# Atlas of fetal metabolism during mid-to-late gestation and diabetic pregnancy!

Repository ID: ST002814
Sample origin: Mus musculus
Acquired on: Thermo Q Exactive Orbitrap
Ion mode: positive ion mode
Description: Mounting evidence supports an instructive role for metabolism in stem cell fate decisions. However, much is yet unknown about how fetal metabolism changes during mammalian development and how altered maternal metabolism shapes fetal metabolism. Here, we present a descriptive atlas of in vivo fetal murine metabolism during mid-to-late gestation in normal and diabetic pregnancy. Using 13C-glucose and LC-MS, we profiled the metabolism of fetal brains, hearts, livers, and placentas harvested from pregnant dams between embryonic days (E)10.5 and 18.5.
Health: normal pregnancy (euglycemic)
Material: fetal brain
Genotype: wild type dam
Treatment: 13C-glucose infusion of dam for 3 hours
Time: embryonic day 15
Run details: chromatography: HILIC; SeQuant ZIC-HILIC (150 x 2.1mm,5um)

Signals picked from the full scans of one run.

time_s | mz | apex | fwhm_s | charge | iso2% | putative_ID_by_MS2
105 | 692.4047 | 4.4e5 | 21 | - | - |
105 | 198.1850 | 4.0e5 | 26 | - | - |
105 | 355.2195 | 3.9e5 | 18 | - | - |
105 | 227.1638 | 3.2e5 | 17 | - | - |
105 | 482.3237 | 3.2e5 | 23 | - | - |
105 | 251.1850 | 3.0e5 | 15 | - | - |
108 | 496.3387 | 4.9e6 | 23 | 1 | 5 | LPC 16:0, C24H50NO7P [M+H]+
108 | 282.1490 | 1.6e6 | 32 | 1 | - |
108 | 312.2526 | 1.3e6 | 23 | 1 | - |
108 | 186.1486 | 9.9e5 | 15 | - | - |
108 | 212.1642 | 9.6e5 | 20 | 1 | - |
108 | 372.3100 | 9.5e5 | 17 | 1 | - |
108 | 604.3524 | 7.2e5 | 15 | 1 | - |
108 | 370.2944 | 5.1e5 | 17 | - | - |
108 | 469.1745 | 4.9e5 | 9 | - | - |
108 | 516.3005 | 4.8e5 | 15 | - | - |
108 | 419.1690 | 4.5e5 | 18 | - | - |
108 | 308.2214 | 4.0e5 | 23 | - | - |
108 | 476.3055 | 4.0e5 | 9 | - | - |
108 | 264.2086 | 3.9e5 | 17 | - | - |
108 | 472.2739 | 3.8e5 | 12 | - | - |
108 | 494.3235 | 3.3e5 | 17 | - | - |
108 | 172.1693 | 2.9e5 | 20 | - | - |
111 | 230.2475 | 1.6e7 | 17 | 1 | - |
111 | 241.1907 | 9.5e6 | 14 | 1 | - |
111 | 172.1330 | 2.3e6 | 17 | 1 | - |
111 | 344.2268 | 6.7e5 | 12 | - | - |
111 | 388.2532 | 5.8e5 | 12 | - | - |
111 | 282.2435 | 4.8e5 | 20 | - | - |
111 | 432.2794 | 4.6e5 | 12 | - | - |
111 | 224.1641 | 3.9e5 | 14 | - | - |
111 | 242.1746 | 3.6e5 | 26 | - | - |
111 | 244.1905 | 3.2e5 | 9 | - | - |
114 | 229.1908 | 3.6e6 | 12 | 1 | - |
114 | 135.1014 | 2.0e6 | 12 | - | - |
114 | 282.3276 | 1.8e6 | 30 | - | - |
114 | 300.2008 | 1.2e6 | 12 | - | - |
114 | 190.1437 | 1.0e6 | 12 | - | - |
114 | 170.1537 | 9.5e5 | 12 | - | - |
114 | 188.1643 | 6.8e5 | 9 | - | - |
